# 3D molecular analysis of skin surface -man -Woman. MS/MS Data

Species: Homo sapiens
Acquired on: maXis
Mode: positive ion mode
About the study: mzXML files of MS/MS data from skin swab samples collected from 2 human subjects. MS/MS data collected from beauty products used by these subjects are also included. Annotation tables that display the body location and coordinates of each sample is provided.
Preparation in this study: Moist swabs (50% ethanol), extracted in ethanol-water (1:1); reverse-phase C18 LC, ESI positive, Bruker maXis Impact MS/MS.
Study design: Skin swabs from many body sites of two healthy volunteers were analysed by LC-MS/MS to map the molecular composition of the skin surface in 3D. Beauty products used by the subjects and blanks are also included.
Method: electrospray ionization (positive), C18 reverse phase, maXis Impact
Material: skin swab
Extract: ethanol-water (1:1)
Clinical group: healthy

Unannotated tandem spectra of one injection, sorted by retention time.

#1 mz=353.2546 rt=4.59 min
mz,intensity
351.2139,100
351.1769,27
179.1547,26
330.1025,26
294.0125,26
172.0087,23
172.9731,23
281.1683,23
325.6700,23
351.1424,23
173.1198,22
131.0816,22
274.1349,22
332.6638,22
333.0995,22
351.2604,21
184.0301,21
313.2213,21
109.0249,20
204.0782,19
221.1345,19
277.1151,19
239.0844,19
287.0856,19
293.1651,19
334.1610,19
264.0089,18
315.1614,18
299.1534,17
299.2430,17
288.0137,16
335.2132,16
294.2207,16
333.2012,16
341.9768,16
283.1774,16

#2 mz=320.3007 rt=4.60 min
mz,intensity
257.0897,100
109.1039,96
302.2650,93
318.6902,81
276.9958,78
166.0810,74
229.1640,71
107.0680,67
314.1518,64
175.0681,62
318.1689,59
233.0273,56
307.1995,56
279.1530,55
237.1435,54
149.0599,52
265.1743,52
318.2817,51
199.1670,49
259.1359,49
305.2005,48
261.1131,46
285.1500,46
207.1201,43
247.1207,43
191.0999,42
304.2070,36
305.1345,30
144.1851,23
318.7896,23
236.0079,22

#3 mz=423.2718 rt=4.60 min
mz,intensity
421.2995,100
421.2502,56
421.2212,47
207.1087,34
303.0973,33
365.2360,33
124.0469,32
367.6780,32
407.2784,32
405.3008,31
311.0589,30
334.0700,29
380.2235,29
137.1332,28
408.2027,27
245.9833,26
421.1790,26
234.1131,25
111.0792,24
172.1732,24
231.0810,24
295.2012,23
371.2431,23
395.1326,23
140.0759,23
253.9181,23
409.2206,22
405.1806,21
165.1257,21
270.2311,21
420.2442,21
421.7592,21
256.2607,20
291.1972,20
393.2242,20
405.2407,20

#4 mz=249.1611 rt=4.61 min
mz,intensity
247.1293,100
119.0470,68
149.0988,68
167.0159,66
191.0999,61
231.0357,58
118.8560,54
111.0750,53
121.0640,53
219.0913,46
217.1133,42
216.0005,35
124.0736,30

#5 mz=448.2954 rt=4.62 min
mz,intensity
429.2480,100
259.1543,89
430.2479,80
320.1022,59
251.1667,58
391.6591,51
409.2206,51
389.2368,50
253.0721,49
397.6686,49
371.2279,48
327.1371,47
360.1346,47
110.0747,46
149.0940,46
241.1478,46
137.0610,44
207.1373,44
267.0834,44
349.1725,44
395.2633,44
132.0266,43
260.1525,43
291.0988,43
431.2656,43
253.1450,42
153.0873,41
255.1342,41
303.1147,41
446.3041,41
261.1904,40
125.0976,39
345.9668,39
446.2177,38
245.1413,36
446.2513,36

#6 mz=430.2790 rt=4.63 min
mz,intensity
141.1261,100
242.0817,98
198.0816,92
427.2339,89
221.1079,83
324.2852,82
184.0760,78
316.1480,78
293.1771,75
395.1129,71
394.3221,68
334.2120,66
427.2866,66
192.1468,63
395.2039,63
413.2638,63
147.0767,62
376.2255,62
413.2168,60
116.1487,58
214.0569,58
271.1184,58
377.2762,58
396.2213,58
415.2250,58
364.2174,57
263.1657,55
416.2313,55
303.0869,54
329.2028,54
277.1450,52
411.2408,52
428.2080,52
231.1537,49
233.0760,46
317.1750,46

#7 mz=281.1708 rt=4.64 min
mz,intensity
225.0946,100
279.1527,58
178.0800,51
152.0609,50
177.0670,50
239.1026,48
247.2300,48
165.1639,47
199.0713,47
204.0866,47
91.0530,46
149.0962,46
207.0397,44
239.0472,44
143.0164,43
137.1299,42
205.0629,42
211.0735,41
218.1642,41
105.0675,38
171.0311,38
179.0853,38
265.1805,36
107.0494,32
165.0667,32
234.1007,30
266.2446,28
191.0612,26
263.3042,24
115.0637,22
181.0615,20
197.0436,19
214.7823,18

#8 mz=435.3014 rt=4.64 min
mz,intensity
433.2112,100
163.0708,95
229.1487,95
233.1000,92
320.2300,83
411.2154,82
377.2229,80
124.1200,78
191.0997,78
209.0721,78
385.2339,78
415.0177,77
397.2476,75
335.2056,73
415.2237,73
433.2520,73
182.1074,72
272.0988,72
187.8917,70
133.0850,65
161.1400,65
227.1317,65
421.4890,65
403.1317,63
149.1035,62
309.1731,62
347.1743,60
183.0970,58
223.1334,58
221.0311,55
274.1215,55
333.2336,55
288.1620,53
147.0403,52
397.1682,52
300.1729,50

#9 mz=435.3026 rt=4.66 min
mz,intensity
433.2567,100
433.2191,93
157.0985,45
336.1757,41
277.1780,38
358.0113,37
133.0851,36
417.2648,35
293.1770,35
127.1560,34
98.0867,33
195.0986,33
285.0995,33
317.1996,33
418.2799,29
407.1417,29
193.1217,28
239.1304,28
397.2399,28
161.0972,27
358.1921,27
354.2332,26
367.1858,26
229.0494,25
331.0902,25
320.1911,24
403.1999,24
396.1855,24
415.2446,24
113.9415,23
339.3394,23
410.8647,23
333.2066,22
268.9860,22
315.2214,22
237.0515,21

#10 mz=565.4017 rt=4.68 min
mz,intensity
563.3470,100
563.3010,76
562.3348,40
371.1663,29
338.8703,28
423.0433,26
124.0802,25
227.2758,25
243.1518,25
545.2606,25
137.0632,24
363.2018,24
200.7993,23
250.0230,23
453.2826,23
547.3481,23
127.0752,23
221.1462,22
498.5035,22
218.0761,22
295.1567,22
77.9394,21
103.0618,20
281.1682,20
419.1758,20
447.2480,20
167.0981,19
466.2849,19
548.2853,19
275.7022,19
476.8947,19
403.2439,18
544.2619,18

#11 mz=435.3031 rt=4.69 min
mz,intensity
433.2448,100
247.1958,34
392.0096,30
239.1059,29
263.1689,29
249.1176,28
372.6555,27
288.7673,27
319.1948,27
359.1943,27
120.0544,26
134.9975,25
333.1685,25
360.1194,24
377.1364,24
415.2208,24
330.1386,23
289.2071,23
372.7247,23
417.2428,23
215.8659,21
216.1291,21
384.2155,21
175.0102,21
431.4184,21
343.2071,20
200.9516,20
277.3106,20
344.2144,20
403.1960,19
237.1190,18
210.0922,17
274.1547,17
359.1533,17
375.1800,16
355.2678,15

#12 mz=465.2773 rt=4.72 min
mz,intensity
253.1416,100
166.0962,89
364.2474,89
352.1311,87
431.2363,85
227.2067,76
247.1706,76
238.1435,74
362.8018,74
123.0404,72
273.7197,72
410.2515,72
405.1923,70
414.7016,70
151.0784,68
280.1645,67
462.2356,67
409.2364,65
418.3042,65
463.2468,65
115.0509,63
207.0999,63
353.0204,63
417.1774,63
463.3798,63
408.0656,61
462.3779,61
249.0797,59
445.2929,59
447.2731,59
368.7087,57
433.2927,57
337.1980,54
287.0483,52
463.3199,52
291.1528,50

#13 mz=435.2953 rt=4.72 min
mz,intensity
433.2535,100
281.0079,87
415.2286,87
118.0847,82
193.0857,78
318.9315,78
417.7304,69
240.1562,68
305.2524,66
417.2540,65
217.2011,63
433.2160,60
219.1088,57
375.3455,57
213.1056,56
225.1087,56
415.2651,56
345.1970,54
401.2241,53
295.1634,50
333.2010,47
400.2560,47
127.9065,44
293.1700,44
354.7051,44
365.1634,43
215.1412,41
296.1935,40
319.1946,40
188.1701,38
391.1390,34
124.0247,31
403.0719,29
352.0639,26
378.1809,25

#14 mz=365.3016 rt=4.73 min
mz,intensity
262.2143,100
307.2669,89
126.0542,80
204.0837,62
307.1120,60
358.1617,60
334.1243,59
165.1665,55
206.7735,54
339.7096,54
200.1285,52
263.2241,52
99.0290,51
320.1089,51
363.2529,51
301.1218,50
323.1462,50
301.1771,49
237.0698,48
349.2576,45
295.0065,43
345.2524,43
141.8360,42
109.1017,40
137.1307,40
188.9161,40
363.1652,40
219.0233,39
347.1816,39
176.0911,37
314.9739,37
305.2107,36
317.1321,36
131.0838,35
308.2709,35
346.2664,33

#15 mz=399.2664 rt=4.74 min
mz,intensity
289.1460,100
303.0901,91
335.1400,91
133.0322,86
262.8749,85
353.1588,85
382.2471,77
119.0838,74
397.2476,71
171.1014,68
229.0854,66
125.0930,65
207.1371,65
227.1319,65
309.1731,65
340.1976,65
79.8768,63
379.2071,63
381.2212,63
212.1595,58
219.0439,57
171.0832,55
287.1393,55
347.2002,55
255.1498,54
385.2574,54
167.0671,52
238.9949,52
265.1417,51
363.2416,51
397.3190,49
318.9528,48
212.1306,46
345.2450,43
222.2365,40
339.1706,26

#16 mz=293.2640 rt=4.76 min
mz,intensity
160.1320,100
229.1307,69
275.2067,63
291.1576,58
146.8088,56
77.8990,54
161.1305,54
156.9912,49
197.0828,49
274.1776,45
157.0959,44
141.0763,43
203.0389,43
237.1495,43
158.0878,42
235.1342,42
179.0640,40
253.0656,40
277.1381,39
257.9390,34
273.1899,34
228.1346,28
273.2589,19

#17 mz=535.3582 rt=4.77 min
mz,intensity
533.2935,100
533.3051,78
291.6795,69
419.7260,69
484.7144,67
532.2967,67
517.2633,66
267.1547,62
461.0737,62
209.1671,61
333.1574,61
521.3359,59
479.2747,58
473.3028,56
171.0963,55
308.1837,55
450.2580,55
515.2827,54
533.3827,54
227.1318,53
410.2234,53
351.2205,52
425.2606,52
173.1301,51
418.2757,51
517.3497,51
166.0603,49
465.2496,49
138.0669,48
263.1235,48
301.2083,47
357.9509,47
419.2461,47
435.2253,47
514.2532,45
291.1970,44

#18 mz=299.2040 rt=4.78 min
mz,intensity
240.2302,100
162.1472,24
281.1382,24
288.1421,24
181.1206,23
219.2062,21
190.1794,21
125.0953,19
254.2639,18
241.2369,18
198.0620,17
238.1498,17
241.1104,15
225.1955,15
284.2602,15
141.8907,14
297.1775,14
297.1226,13
181.0483,12
183.1457,10
155.1020,10
166.9644,8
170.1631,6

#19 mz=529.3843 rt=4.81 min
mz,intensity
527.2664,100
494.3312,76
327.2054,67
301.1739,65
332.0543,61
232.1320,57
217.1573,56
133.0829,55
145.0515,55
229.1941,55
318.9105,53
369.1257,53
273.1868,52
243.1077,51
107.0836,48
177.1068,48
396.2253,48
441.3586,48
345.2490,47
362.0936,47
382.1936,47
406.0984,47
429.3170,47
418.2556,44
78.0045,43
387.1898,43
205.1286,42
275.2036,42
440.1511,42
109.1039,41
346.9966,41
464.2374,41
474.3558,41
111.0771,40
202.9540,40
219.1296,40

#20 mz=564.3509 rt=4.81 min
mz,intensity
447.2685,100
561.2970,89
564.3546,80
171.1373,68
561.3389,65
78.0273,56
476.7558,54
495.1988,54
461.4801,53
280.1347,50
562.7606,50
562.3472,49
151.0737,48
273.8483,48
258.1086,47
476.2562,47
257.1311,46
335.1767,46
253.0784,45
172.1627,44
544.3178,44
177.1333,43
547.2283,43
342.1609,42
185.0547,41
430.2082,40
146.0912,39
149.0988,39
440.8110,39
225.8650,39
267.1516,39
297.1054,39
504.1806,39
177.0486,38
247.1426,38
285.9471,38

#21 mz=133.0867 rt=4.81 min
mz,intensity
116.1149,100
131.0640,88
118.0502,82
120.0304,77
131.0452,77
99.1004,56
105.0595,46
113.9607,25

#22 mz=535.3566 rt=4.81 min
mz,intensity
290.2708,100
533.3006,89
146.8523,58
335.1832,58
205.0916,51
464.2932,46
449.2791,45
221.0782,45
533.3664,45
279.2328,44
282.1402,44
225.1119,42
290.1488,42
420.2382,42
188.1020,41
501.3203,41
172.1418,40
189.0941,40
252.1801,40
265.1128,39
317.1678,38
347.1190,38
324.1741,37
158.9122,36
473.3204,36
358.0754,35
377.1872,35
485.3327,35
497.3668,35
519.3342,35
171.1368,35
233.1154,35
259.1648,35
445.2218,35
461.2450,35
518.3281,35

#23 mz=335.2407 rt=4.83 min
mz,intensity
305.3463,100
167.0723,80
260.1202,80
302.1796,76
315.1541,76
245.0788,70
196.9906,69
317.2172,68
91.0587,66
317.2830,66
217.1073,65
333.2129,65
265.7286,55
299.1773,55
207.1629,54
300.2074,54
320.2159,51
182.0725,50
219.1265,49
251.0277,49
333.1719,47
276.0624,45
307.1190,45
115.0829,43
225.1087,41
290.2198,38
309.3236,36
318.2148,32
256.1426,31

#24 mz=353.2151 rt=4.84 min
mz,intensity
135.1183,100
334.1971,91
143.0902,89
219.1265,80
317.2030,79
243.0858,77
240.0761,75
308.6939,75
241.1689,70
284.2130,66
203.1041,64
277.1779,64
316.2043,62
351.2270,57
158.9597,55
172.1495,52
351.3137,52
239.1396,48
351.1645,29
321.3101,20

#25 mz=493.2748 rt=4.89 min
mz,intensity
417.2834,100
491.3065,69
163.1141,68
191.0668,68
167.1084,67
348.1839,67
123.1200,65
162.9286,65
297.1260,65
185.0981,64
271.0496,63
331.0143,62
361.2420,62
481.7573,60
333.2085,59
349.1612,59
229.0555,58
491.2475,58
243.1542,56
334.3210,54
460.8347,54
491.2078,53
182.0914,51
363.0902,51
177.1073,49
267.0312,49
477.3338,49
143.1046,47
358.1470,47
378.2354,47
260.2199,45
471.2142,45
261.1421,42
338.2641,42
429.2881,42
466.4569,42

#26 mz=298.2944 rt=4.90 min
mz,intensity
280.2647,100
281.2664,47
257.2457,39
159.1180,37
248.9794,36
197.2059,33
125.0976,32
183.0999,31
273.2197,31
263.2531,31
290.1386,29
126.0923,29
250.2654,29
279.1596,28
178.0695,28
214.2258,27
155.1094,26
261.2161,25
251.2619,24
180.9599,23
215.1209,23
262.2463,23
248.2263,22
280.3364,22
193.0775,21
282.2606,21
272.0302,20
257.1280,19
186.9955,18
254.0545,18
258.2493,16
279.1929,16
280.7313,14
249.2401,13
279.2361,9
239.1952,8

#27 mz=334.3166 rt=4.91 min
mz,intensity
298.2621,100
267.1321,61
153.0910,58
332.3336,58
317.2870,57
167.1059,54
225.1000,54
295.1329,52
224.0919,48
316.2789,48
208.0951,44
311.0905,44
284.2534,39
237.1098,38
294.0740,38
299.0743,38
280.2578,36
255.0452,35
179.0242,34
319.1735,30
332.2683,25
286.6845,22

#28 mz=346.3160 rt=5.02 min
mz,intensity
227.1979,100
306.2407,89
163.0784,85
305.1620,78
126.1011,73
299.1084,71
344.1164,71
217.1835,66
231.1019,64
124.9951,63
308.3688,60
328.3148,60
285.0657,59
289.1019,59
344.3138,56
127.0706,55
193.0497,49
344.2731,49
137.0795,47
181.1633,47
240.2302,45
275.1603,45
149.1473,42
153.0909,41
191.0227,41
308.1382,40
220.8532,31
251.8497,7

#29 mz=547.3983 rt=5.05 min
mz,intensity
385.2496,100
255.1180,80
545.3431,80
528.0232,75
544.5449,69
309.1871,68
421.6607,67
181.0508,64
526.5014,64
545.4462,64
137.0678,60
126.8755,59
390.2382,57
535.9550,57
109.0266,56
195.0318,56
290.1452,56
398.1128,56
177.1093,55
218.1230,55
191.1025,51
221.1136,51
379.1878,51
230.2436,49
301.1806,49
393.2436,49
528.2610,47
294.2478,45
334.1789,45
485.2008,45
544.7446,45
545.4137,45
386.2542,44
466.2932,44
257.0576,43

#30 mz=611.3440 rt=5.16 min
mz,intensity
609.3276,100
140.0714,78
199.1728,74
538.3175,71
608.3738,71
486.7372,69
552.7407,68
289.1059,65
595.4002,65
555.8237,64
465.0229,63
217.1018,62
573.4195,62
376.9171,60
330.2981,55
146.0841,54
298.1151,54
274.2505,53
297.1400,53
329.2428,53
428.1348,53
147.0406,51
289.1770,51
415.2375,51
545.2845,51
550.1610,51
577.3339,51
203.1101,50
311.0557,50
572.4382,50
608.8195,50
311.1856,49
482.2690,49
231.1296,47
252.1266,47
408.1910,47
